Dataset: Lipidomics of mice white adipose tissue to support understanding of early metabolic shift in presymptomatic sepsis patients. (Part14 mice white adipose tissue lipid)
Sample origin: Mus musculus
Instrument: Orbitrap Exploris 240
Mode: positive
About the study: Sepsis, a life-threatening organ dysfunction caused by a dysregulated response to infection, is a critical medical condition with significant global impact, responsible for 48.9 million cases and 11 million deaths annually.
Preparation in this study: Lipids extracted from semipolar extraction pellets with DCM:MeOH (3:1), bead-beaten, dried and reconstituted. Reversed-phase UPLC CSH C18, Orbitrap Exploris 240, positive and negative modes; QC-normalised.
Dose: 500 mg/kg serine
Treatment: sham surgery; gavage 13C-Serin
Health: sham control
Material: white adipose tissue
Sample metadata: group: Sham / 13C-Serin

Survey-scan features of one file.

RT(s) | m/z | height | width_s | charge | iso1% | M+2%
32 | 241.215 | 2.4e6 | 3 | - | - | -
33 | 469.363 | 5.6e6 | 3 | 1 | 30 | 4
33 | 441.332 | 4.6e6 | 3 | 1 | 21 | -
33 | 256.850 | 4.4e6 | 3 | - | - | -
33 | 265.196 | 2.7e6 | 3 | 2 | 32 | -
33 | 258.110 | 2.2e6 | 2 | - | - | -
33 | 406.785 | 2.2e6 | 3 | 2 | 45 | -
33 | 315.204 | 2.0e6 | 3 | 2 | 52 | -
33 | 456.793 | 1.8e6 | 5 | 2 | 60 | -
33 | 529.385 | 1.7e6 | 3 | - | - | -
33 | 424.306 | 7.4e5 | 3 | - | - | -
33 | 241.204 | 7.3e5 | 3 | - | - | -
33 | 258.170 | 7.3e5 | 3 | - | - | -
34 | 768.537 | 5.8e6 | 3 | 1 | 51 | -
34 | 585.374 | 5.3e6 | 3 | 1 | 30 | -
34 | 629.401 | 3.7e6 | 3 | 1 | 41 | -
34 | 246.206 | 3.6e6 | 4 | - | - | -
34 | 293.191 | 2.5e6 | 3 | 2 | 20 | -
34 | 376.775 | 1.4e6 | 3 | - | - | -
34 | 322.212 | 1.2e6 | 3 | - | - | -
34 | 250.191 | 8.6e5 | 3 | - | - | -
34 | 608.385 | 8.3e5 | 3 | - | - | -
34 | 388.254 | 1.6e6 | 3 | - | - | -
34 | 344.228 | 1.5e6 | 3 | - | - | -
34 | 476.306 | 1.5e6 | 3 | - | - | -
34 | 327.201 | 1.2e6 | 4 | - | - | -
34 | 432.280 | 1.2e6 | 3 | - | - | -
34 | 520.333 | 9.7e5 | 2 | - | - | -
34 | 564.359 | 8.3e5 | 3 | - | - | -
35 | 351.578 | 2.6e6 | 5 | - | - | -
35 | 239.149 | 2.6e6 | 2 | - | - | -
35 | 283.175 | 2.6e6 | 2 | - | - | -
35 | 351.243 | 2.2e6 | 4 | - | - | -
35 | 372.220 | 1.8e6 | 5 | - | - | -
35 | 743.432 | 1.8e6 | 6 | - | - | -
35 | 435.281 | 1.5e6 | 2 | - | - | -
36 | 244.227 | 5.2e6 | 3 | - | - | -
36 | 555.364 | 4.3e6 | 3 | - | - | -
36 | 278.186 | 4.2e6 | 3 | - | - | -
36 | 258.206 | 2.4e6 | 3 | - | - | -
36 | 330.227 | 2.2e6 | 5 | - | - | -
36 | 279.116 | 2.1e6 | 6 | - | - | -
36 | 513.809 | 2.0e6 | 4 | - | - | -
36 | 416.228 | 6.1e6 | 3 | - | - | -
37 | 241.094 | 2.3e6 | 4 | - | - | -
37 | 227.449 | 2.1e6 | 5 | - | - | -
37 | 298.201 | 1.4e6 | 7 | - | - | -
38 | 389.254 | 4.8e6 | 5 | - | - | -
38 | 471.307 | 2.6e6 | 7 | - | - | -
38 | 391.011 | 1.9e6 | 3 | - | - | -
38 | 698.390 | 1.4e6 | 5 | - | - | -
39 | 219.174 | 2.3e6 | 5 | - | - | -
39 | 221.074 | 6.0e6 | 5 | - | - | -
39 | 367.269 | 2.7e6 | 5 | - | - | -
39 | 288.181 | 1.8e6 | 5 | - | - | -
39 | 442.337 | 1.8e6 | 5 | - | - | -
40 | 724.966 | 4.1e6 | 8 | 2 | 95 | -
40 | 483.647 | 2.9e6 | 5 | 3 | 83 | -
40 | 292.263 | 2.1e6 | 4 | - | - | -
41 | 667.950 | 2.7e6 | 6 | - | - | -
41 | 399.070 | 1.7e6 | 3 | - | - | -
41 | 712.411 | 9.0e5 | 3 | - | - | -
41 | 498.804 | 6.4e6 | 3 | 2 | 68 | -
41 | 996.600 | 2.9e6 | 10 | 1 | 69 | -
41 | 445.636 | 2.8e6 | 5 | 3 | 103 | -
41 | 439.101 | 1.9e6 | 4 | - | - | -
41 | 332.206 | 1.4e6 | 5 | - | - | -
41 | 314.196 | 1.2e6 | 3 | - | - | -
42 | 304.175 | 4.1e6 | 5 | - | - | -
42 | 348.201 | 2.8e6 | 5 | - | - | -
42 | 287.149 | 2.2e6 | 5 | - | - | -
42 | 377.192 | 1.7e6 | 5 | - | - | -
42 | 228.196 | 1.1e6 | 3 | - | - | -
42 | 309.131 | 9.8e5 | 4 | - | - | -
42 | 310.025 | 8.6e5 | 3 | - | - | -
43 | 263.085 | 4.1e6 | 5 | - | - | -
43 | 206.077 | 2.2e6 | 5 | - | - | -
43 | 519.319 | 1.9e6 | 5 | - | - | -
43 | 308.028 | 1.9e6 | 3 | - | - | -
43 | 249.105 | 1.3e6 | 3 | - | - | -
43 | 267.001 | 6.3e6 | 6 | - | - | -
43 | 627.385 | 3.1e6 | 7 | 1 | 40 | -
43 | 268.999 | 2.7e6 | 6 | - | - | -
44 | 297.106 | 5.8e6 | 3 | - | - | -
44 | 281.111 | 5.3e6 | 8 | - | - | -
44 | 547.280 | 5.1e6 | 3 | - | - | -
44 | 526.291 | 2.6e6 | 4 | - | - | -
44 | 277.107 | 2.1e6 | 4 | - | - | -
44 | 477.380 | 1.9e6 | 3 | - | - | -
44 | 483.249 | 1.4e6 | 5 | - | - | -
44 | 514.297 | 1.2e6 | 6 | - | - | -
45 | 851.398 | 6.0e6 | 3 | - | - | -
45 | 502.316 | 5.8e6 | 4 | 1 | 51 | -
45 | 516.332 | 5.6e6 | 3 | 1 | 37 | -
45 | 713.325 | 3.6e6 | 3 | - | - | -
45 | 297.133 | 2.7e6 | 5 | - | - | -
45 | 227.449 | 2.4e6 | 3 | - | - | -
45 | 736.354 | 2.0e6 | 4 | - | - | -
45 | 640.393 | 3.8e6 | 4 | - | - | -
45 | 472.290 | 3.6e6 | 5 | - | - | -
45 | 473.265 | 3.1e6 | 5 | - | - | -
45 | 341.089 | 2.8e6 | 3 | - | - | -
46 | 585.338 | 4.0e6 | 4 | - | - | -
46 | 540.029 | 1.9e6 | 8 | 3 | 107 | -
46 | 279.123 | 1.8e6 | 4 | - | - | -
46 | 431.206 | 1.4e6 | 5 | - | - | -
47 | 208.072 | 6.2e6 | 3 | - | - | -
47 | 446.254 | 4.6e6 | 6 | 1 | 31 | -
47 | 546.270 | 2.3e6 | 2 | - | - | -
47 | 516.295 | 1.9e6 | 3 | - | - | -
47 | 277.083 | 1.8e6 | 3 | - | - | -
47 | 602.333 | 1.8e6 | 4 | - | - | -
47 | 312.040 | 1.5e6 | 3 | - | - | -
47 | 454.308 | 1.4e6 | 3 | - | - | -
47 | 499.807 | 1.2e6 | 4 | - | - | -
47 | 263.121 | 1.0e6 | 2 | - | - | -
47 | 439.200 | 8.2e5 | 2 | - | - | -
47 | 265.134 | 7.7e5 | 3 | - | - | -
47 | 367.105 | 2.8e6 | 3 | 1 | 20 | -
47 | 530.311 | 2.7e6 | 3 | - | - | -
47 | 458.289 | 2.1e6 | 3 | 1 | 47 | -
47 | 385.201 | 1.9e6 | 3 | - | - | -
47 | 457.222 | 1.3e6 | 3 | - | - | -
47 | 502.280 | 1.1e6 | 3 | - | - | -
48 | 295.101 | 2.0e6 | 4 | 1 | 18 | -
48 | 413.196 | 9.5e5 | 3 | - | - | -
48 | 809.539 | 8.5e5 | 3 | - | - | -
49 | 357.023 | 1.1e6 | 4 | - | - | -
49 | 429.227 | 9.0e5 | 3 | - | - | -
49 | 495.305 | 6.7e5 | 3 | 1 | 36 | -
49 | 390.219 | 1.7e6 | 3 | - | - | -
50 | 755.469 | 1.0e6 | 6 | 1 | 40 | -
50 | 471.340 | 7.0e5 | 5 | 2 | 43 | -
51 | 472.307 | 3.8e6 | 3 | 1 | 33 | -
51 | 399.217 | 1.7e6 | 3 | 1 | 31 | -
51 | 335.132 | 1.1e6 | 5 | 1 | 29 | -
51 | 880.620 | 6.9e5 | 5 | 1 | 53 | -
51 | 449.327 | 9.2e5 | 5 | 2 | 33 | -
51 | 370.295 | 6.8e5 | 5 | 1 | 25 | -
52 | 533.286 | 2.0e6 | 4 | 1 | 29 | -
52 | 460.197 | 1.7e6 | 4 | 1 | 24 | -
52 | 452.322 | 1.5e6 | 3 | 1 | 25 | 36
52 | 578.039 | 1.5e6 | 10 | 3 | 108 | -
52 | 477.223 | 1.4e6 | 4 | - | - | -
52 | 307.032 | 1.2e6 | 4 | - | - | -
52 | 836.594 | 1.1e6 | 5 | 1 | 48 | 13
52 | 427.314 | 8.9e5 | 5 | 2 | 47 | -
52 | 505.254 | 8.5e5 | 4 | - | - | -
52 | 551.136 | 7.2e5 | 3 | - | - | -
53 | 567.364 | 4.8e6 | 3 | 1 | 34 | 7
53 | 397.201 | 2.9e6 | 3 | 1 | 23 | -
53 | 414.228 | 2.0e6 | 3 | - | - | -
53 | 792.568 | 2.0e6 | 5 | 1 | 46 | 11
53 | 339.153 | 1.8e6 | 7 | 1 | 23 | -
53 | 283.126 | 1.2e6 | 5 | 1 | 19 | -
53 | 442.259 | 7.8e5 | 4 | 1 | 28 | -
53 | 748.542 | 3.5e6 | 4 | 1 | 42 | 9
53 | 223.064 | 3.1e6 | 4 | - | - | -
53 | 297.082 | 1.0e6 | 4 | 1 | 26 | -
53 | 516.332 | 1.0e6 | 3 | 1 | 21 | -
54 | 704.516 | 4.6e6 | 5 | 1 | 39 | 11
54 | 478.236 | 2.3e6 | 3 | 1 | 28 | 32
54 | 450.204 | 2.3e6 | 3 | 1 | 25 | 36
54 | 640.895 | 2.1e6 | 6 | 2 | 52 | -
54 | 428.280 | 1.1e6 | 3 | 1 | 31 | -
54 | 866.556 | 9.6e5 | 10 | 2 | 131 | -
54 | 492.251 | 8.3e5 | 3 | 1 | 43 | 32
54 | 660.489 | 5.8e6 | 5 | 1 | 39 | 7
54 | 265.079 | 2.3e6 | 4 | 1 | 19 | 5
54 | 313.083 | 8.8e5 | 4 | 1 | 22 | -
55 | 616.463 | 6.2e6 | 5 | 1 | 33 | 9
55 | 478.322 | 6.9e5 | 4 | 1 | 31 | -
56 | 350.173 | 2.7e6 | 3 | 1 | 21 | 34
56 | 478.348 | 1.2e6 | 4 | 2 | 48 | -
56 | 542.324 | 8.1e5 | 4 | - | - | -
56 | 500.361 | 6.9e5 | 6 | 2 | 74 | -
56 | 518.324 | 2.9e6 | 6 | - | - | -
56 | 254.248 | 1.9e6 | 3 | 1 | 17 | -
56 | 384.192 | 1.2e6 | 4 | 1 | 26 | -
56 | 456.335 | 1.2e6 | 5 | 2 | 59 | -
56 | 450.298 | 9.0e5 | 4 | 1 | 31 | -
56 | 894.636 | 8.3e5 | 5 | 1 | 47 | 18
57 | 434.322 | 1.1e6 | 5 | 2 | 48 | -
58 | 323.219 | 2.9e6 | 3 | 1 | 18 | -
58 | 301.237 | 2.2e6 | 3 | 1 | 22 | -
58 | 850.609 | 1.4e6 | 5 | 1 | 47 | 11
58 | 346.295 | 8.1e5 | 3 | 1 | 24 | -
58 | 440.358 | 5.6e6 | 5 | 1 | 26 | 5
58 | 806.584 | 2.4e6 | 5 | 1 | 48 | 15
58 | 519.328 | 8.0e5 | 6 | 2 | 38 | -
59 | 762.557 | 3.9e6 | 5 | 1 | 41 | 11
59 | 372.311 | 3.4e6 | 4 | 1 | 25 | -
59 | 503.114 | 3.1e6 | 5 | 1 | 29 | 14
59 | 457.252 | 2.5e6 | 3 | 1 | 29 | -
59 | 565.036 | 1.1e6 | 5 | 1 | 29 | 62
59 | 408.251 | 1.0e6 | 4 | 1 | 20 | -
59 | 412.309 | 7.1e5 | 5 | 2 | 51 | -
60 | 718.531 | 5.4e6 | 5 | 1 | 37 | 9
60 | 396.332 | 3.8e6 | 5 | 1 | 20 | -
60 | 379.306 | 1.3e6 | 5 | 1 | 19 | -
60 | 325.235 | 8.8e5 | 4 | 1 | 21 | -
60 | 280.263 | 8.3e5 | 5 | 1 | 25 | -
60 | 442.295 | 5.6e6 | 3 | 1 | 33 | 5
60 | 369.206 | 2.2e6 | 3 | 1 | 27 | -
60 | 305.168 | 2.0e6 | 3 | 1 | 21 | -
60 | 425.775 | 1.6e6 | 7 | 2 | 52 | -
60 | 274.274 | 1.3e6 | 4 | 1 | 20 | -
61 | 335.279 | 2.7e6 | 5 | 1 | 20 | -
61 | 633.351 | 1.6e6 | 4 | 1 | 36 | 34
61 | 285.161 | 1.4e6 | 3 | 1 | 17 | -
61 | 352.306 | 1.2e6 | 6 | 1 | 19 | -
61 | 620.359 | 1.1e6 | 3 | 1 | 43 | -
61 | 229.099 | 1.1e6 | 3 | - | - | -
61 | 351.243 | 7.0e5 | 4 | 1 | 32 | -
61 | 564.296 | 6.9e5 | 4 | - | - | -
62 | 850.543 | 3.7e6 | 7 | 1 | 51 | 15
62 | 416.337 | 1.6e6 | 4 | 1 | 31 | -
62 | 291.253 | 1.3e6 | 5 | - | - | -
63 | 398.326 | 2.7e6 | 5 | 1 | 24 | -
63 | 781.982 | 1.3e6 | 7 | 2 | 103 | -
63 | 355.284 | 1.1e6 | 4 | 1 | 19 | -
63 | 337.235 | 9.1e5 | 5 | 1 | 16 | -
63 | 515.261 | 7.2e5 | 4 | 1 | 31 | -
64 | 494.324 | 3.1e6 | 7 | 1 | 29 | 7
64 | 224.128 | 1.1e6 | 83 | - | - | -
64 | 521.657 | 9.7e5 | 7 | 3 | 79 | -
64 | 672.434 | 9.4e5 | 11 | 3 | 100 | -
64 | 315.253 | 6.7e5 | 5 | - | - | -
64 | 268.263 | 6.3e6 | 4 | 1 | 21 | -
64 | 411.094 | 3.5e6 | 4 | 1 | 38 | 19
64 | 281.051 | 2.9e6 | 3 | - | - | -
64 | 286.274 | 2.7e6 | 4 | 1 | 19 | -
65 | 371.101 | 6.1e6 | 4 | 1 | 31 | 19
65 | 298.082 | 4.2e6 | 4 | - | - | -
65 | 434.170 | 3.6e6 | 4 | 1 | 30 | 19
65 | 427.068 | 2.9e6 | 4 | 1 | 33 | 24
65 | 299.078 | 2.6e6 | 4 | 1 | 15 | 7
65 | 225.043 | 2.4e6 | 4 | - | - | -
65 | 224.063 | 2.0e6 | 4 | 1 | 9 | -
65 | 300.061 | 1.7e6 | 4 | - | - | -
65 | 225.060 | 1.5e6 | 4 | - | - | -
65 | 369.199 | 1.4e6 | 3 | - | - | -
65 | 301.058 | 1.4e6 | 3 | 1 | 15 | -
65 | 355.070 | 1.3e6 | 4 | 1 | 29 | -
65 | 820.599 | 1.1e6 | 6 | 1 | 44 | -
65 | 554.288 | 9.0e5 | 3 | 1 | 35 | -
65 | 572.335 | 8.1e5 | 3 | - | - | -
65 | 227.022 | 7.6e5 | 4 | - | - | -
66 | 502.293 | 6.4e6 | 3 | 1 | 32 | 5
66 | 448.342 | 3.1e6 | 4 | 1 | 29 | -
66 | 233.190 | 6.7e5 | 3 | - | - | -
66 | 620.358 | 4.0e6 | 3 | 1 | 40 | 12
66 | 564.296 | 3.7e6 | 3 | 1 | 33 | 6
66 | 452.314 | 1.7e6 | 4 | 1 | 25 | -
66 | 776.573 | 1.5e6 | 5 | 1 | 40 | 12
66 | 592.327 | 1.2e6 | 3 | 1 | 40 | -
66 | 547.269 | 9.5e5 | 3 | 1 | 49 | -
67 | 732.547 | 1.9e6 | 5 | 1 | 41 | 12
67 | 442.352 | 1.0e6 | 4 | 1 | 31 | -
68 | 424.342 | 5.4e6 | 4 | 1 | 26 | 4
68 | 478.293 | 1.0e6 | 7 | 1 | 27 | 8
68 | 335.133 | 9.9e5 | 7 | 1 | 19 | -
68 | 410.348 | 5.3e6 | 5 | 1 | 23 | 3
68 | 688.521 | 2.2e6 | 6 | 1 | 38 | 8
68 | 393.321 | 1.4e6 | 5 | 1 | 20 | -
68 | 530.288 | 1.4e6 | 3 | 1 | 27 | -
68 | 386.327 | 8.5e5 | 4 | 1 | 25 | -
68 | 474.358 | 6.8e5 | 4 | 1 | 32 | -
69 | 319.184 | 8.3e5 | 3 | 1 | 25 | -
69 | 349.295 | 3.6e6 | 5 | 1 | 17 | 3
69 | 644.495 | 2.3e6 | 6 | 1 | 37 | 9
69 | 288.290 | 2.2e6 | 3 | 1 | 20 | -
69 | 366.321 | 1.8e6 | 5 | 1 | 21 | -
69 | 482.324 | 1.0e6 | 4 | 1 | 25 | -
70 | 410.267 | 1.0e6 | 4 | 1 | 19 | -
71 | 600.468 | 2.5e6 | 6 | 1 | 34 | 9
72 | 305.269 | 1.8e6 | 4 | 1 | 20 | -
72 | 556.442 | 2.6e6 | 5 | 1 | 31 | 6
73 | 512.416 | 2.4e6 | 6 | 1 | 29 | 7
74 | 450.358 | 8.9e5 | 4 | 1 | 38 | -
75 | 546.356 | 1.6e6 | 5 | 1 | 32 | 5
75 | 468.389 | 2.4e6 | 5 | 1 | 24 | -
75 | 457.252 | 1.2e6 | 3 | 1 | 35 | -
75 | 746.563 | 8.4e5 | 9 | 1 | 38 | 10
76 | 386.282 | 1.0e6 | 3 | 1 | 22 | -
76 | 702.536 | 9.9e5 | 9 | 1 | 31 | 9
76 | 271.146 | 8.8e5 | 3 | 1 | 13 | 21
76 | 732.547 | 7.1e5 | 4 | 1 | 41 | -
77 | 215.083 | 1.1e6 | 3 | 1 | 11 | -
77 | 414.322 | 9.7e5 | 4 | 1 | 29 | -
77 | 284.331 | 1.9e6 | 4 | 1 | 18 | -
77 | 424.363 | 1.8e6 | 6 | 1 | 26 | -
77 | 688.521 | 8.1e5 | 4 | 1 | 37 | -
77 | 475.297 | 8.0e5 | 5 | 1 | 34 | 10
78 | 548.386 | 1.6e6 | 5 | 1 | 36 | 8
78 | 330.337 | 1.4e6 | 4 | 1 | 21 | -
78 | 658.510 | 9.9e5 | 10 | 1 | 40 | 9
78 | 492.324 | 8.2e5 | 4 | 1 | 35 | -
79 | 370.295 | 1.8e6 | 4 | 1 | 22 | -
79 | 460.297 | 7.0e5 | 4 | 1 | 33 | -
79 | 614.484 | 1.3e6 | 10 | 1 | 34 | 8
79 | 363.311 | 1.2e6 | 5 | 1 | 21 | -
79 | 644.494 | 1.0e6 | 4 | 1 | 38 | -
79 | 298.347 | 7.0e5 | 4 | - | - | -
80 | 505.268 | 1.0e6 | 3 | 1 | 26 | 29
80 | 380.337 | 8.1e5 | 5 | 1 | 23 | -
81 | 518.322 | 1.5e6 | 4 | 1 | 33 | -
81 | 600.468 | 1.4e6 | 3 | 1 | 31 | 6
81 | 383.277 | 1.4e6 | 3 | 1 | 19 | -
81 | 284.295 | 3.7e6 | 4 | 1 | 24 | -
81 | 570.458 | 1.4e6 | 10 | 1 | 44 | 8
81 | 470.384 | 8.5e5 | 4 | 1 | 32 | -
82 | 317.248 | 3.3e6 | 3 | 1 | 22 | -
82 | 476.374 | 1.6e6 | 4 | 1 | 28 | -
82 | 530.324 | 1.3e6 | 4 | 1 | 37 | -
82 | 357.240 | 9.7e5 | 3 | 1 | 28 | -
82 | 319.284 | 9.2e5 | 5 | 1 | 22 | -
83 | 556.442 | 1.5e6 | 4 | 1 | 32 | -
83 | 314.305 | 6.7e5 | 4 | - | - | -
83 | 296.295 | 6.7e5 | 4 | - | - | -
83 | 526.431 | 1.4e6 | 12 | 1 | 31 | 6
83 | 572.371 | 1.1e6 | 5 | 1 | 46 | -
84 | 444.368 | 3.8e6 | 5 | 1 | 26 | -
84 | 402.358 | 1.4e6 | 3 | 1 | 27 | -
85 | 480.308 | 3.7e6 | 4 | 1 | 30 | 7
85 | 512.416 | 1.4e6 | 5 | 1 | 29 | -
85 | 528.392 | 1.4e6 | 4 | - | - | -
85 | 270.315 | 1.1e6 | 4 | 1 | 27 | -
85 | 550.350 | 6.8e5 | 4 | 1 | 37 | -
85 | 501.087 | 6.0e6 | 4 | 1 | 39 | 41
85 | 355.070 | 5.6e6 | 4 | 1 | 30 | 13
85 | 300.061 | 3.2e6 | 4 | - | - | -
85 | 454.293 | 2.5e6 | 4 | 1 | 30 | -
85 | 301.058 | 1.9e6 | 3 | 1 | 15 | -
85 | 467.125 | 1.8e6 | 4 | 1 | 24 | -
85 | 429.089 | 1.6e6 | 4 | 1 | 47 | 29
85 | 482.405 | 1.4e6 | 12 | 1 | 27 | -
85 | 282.050 | 9.3e5 | 3 | - | - | -
85 | 207.033 | 7.1e5 | 4 | - | - | -
86 | 299.078 | 4.5e6 | 4 | 1 | 16 | -
86 | 281.051 | 4.4e6 | 4 | - | - | -
86 | 202.078 | 4.3e6 | 4 | 1 | 10 | -
86 | 225.043 | 3.9e6 | 4 | - | - | -
86 | 224.063 | 3.9e6 | 4 | 1 | 7 | -
86 | 225.060 | 3.1e6 | 4 | - | - | -
86 | 494.173 | 1.3e6 | 4 | 1 | 31 | 22
86 | 227.022 | 1.2e6 | 4 | - | - | -
86 | 203.086 | 1.0e6 | 4 | - | - | -
86 | 248.059 | 8.5e5 | 4 | - | - | -
87 | 576.332 | 4.8e6 | 4 | 1 | 32 | 8
87 | 256.300 | 2.3e6 | 4 | 1 | 20 | -
87 | 590.349 | 1.5e6 | 4 | 1 | 44 | -
87 | 468.389 | 1.4e6 | 5 | 1 | 44 | -
87 | 397.201 | 7.3e5 | 4 | - | - | -
87 | 399.311 | 2.8e6 | 3 | 1 | 28 | -
87 | 439.303 | 2.0e6 | 3 | 1 | 29 | -
87 | 462.379 | 1.9e6 | 4 | 1 | 33 | -
87 | 357.300 | 1.8e6 | 3 | 1 | 26 | -
87 | 339.289 | 1.0e6 | 4 | 1 | 19 | -
87 | 490.410 | 9.8e5 | 3 | 1 | 21 | -
87 | 417.321 | 8.0e5 | 3 | 1 | 28 | -
88 | 438.379 | 1.4e6 | 12 | 1 | 26 | -
88 | 424.363 | 1.4e6 | 4 | 1 | 20 | -
88 | 487.352 | 1.2e6 | 4 | 1 | 23 | -
90 | 452.374 | 1.6e6 | 5 | 1 | 28 | 5
90 | 286.310 | 3.8e6 | 3 | 1 | 19 | 2
90 | 368.352 | 1.1e6 | 3 | 1 | 26 | -
90 | 363.311 | 9.8e5 | 3 | 1 | 22 | -
90 | 377.326 | 7.3e5 | 13 | 1 | 23 | -
91 | 480.345 | 3.5e6 | 5 | 1 | 27 | -
91 | 324.290 | 7.2e5 | 3 | 1 | 20 | -
93 | 412.379 | 2.0e6 | 3 | 1 | 30 | 4
93 | 319.284 | 8.0e5 | 3 | 1 | 22 | -
94 | 414.358 | 1.2e6 | 5 | 1 | 28 | -
94 | 654.332 | 3.4e6 | 3 | 1 | 41 | 8
94 | 710.395 | 2.0e6 | 3 | 1 | 39 | 10
94 | 682.364 | 1.1e6 | 3 | 1 | 41 | 8
94 | 637.306 | 1.0e6 | 3 | 1 | 39 | 8
94 | 333.300 | 9.3e5 | 11 | 1 | 19 | -
95 | 472.400 | 8.8e5 | 5 | 1 | 29 | -
95 | 482.361 | 8.1e5 | 5 | 1 | 30 | -
96 | 510.356 | 1.0e6 | 5 | 1 | 28 | 7
97 | 438.298 | 3.7e6 | 5 | 1 | 25 | 4
100 | 504.390 | 2.4e6 | 4 | 1 | 30 | 9
100 | 532.421 | 2.4e6 | 4 | 1 | 32 | 6
100 | 481.314 | 1.9e6 | 4 | 1 | 24 | 4
100 | 381.300 | 1.7e6 | 4 | 1 | 21 | -
100 | 441.321 | 2.3e6 | 4 | 1 | 28 | 6
100 | 476.358 | 1.4e6 | 4 | 1 | 35 | 6
100 | 518.405 | 8.9e5 | 4 | 1 | 33 | -
100 | 459.332 | 7.2e5 | 4 | 1 | 28 | -
102 | 486.415 | 1.1e6 | 4 | 1 | 31 | 20
102 | 458.384 | 1.1e6 | 4 | 1 | 32 | -
102 | 435.308 | 7.2e5 | 4 | 1 | 28 | -
102 | 426.358 | 7.5e5 | 8 | 1 | 28 | -
104 | 345.279 | 7.8e5 | 3 | 1 | 25 | -
104 | 389.224 | 1.4e6 | 4 | 1 | 27 | 4
104 | 434.282 | 1.2e6 | 3 | 1 | 26 | -
104 | 333.162 | 8.9e5 | 3 | 1 | 21 | -
105 | 462.313 | 3.3e6 | 3 | 1 | 30 | -
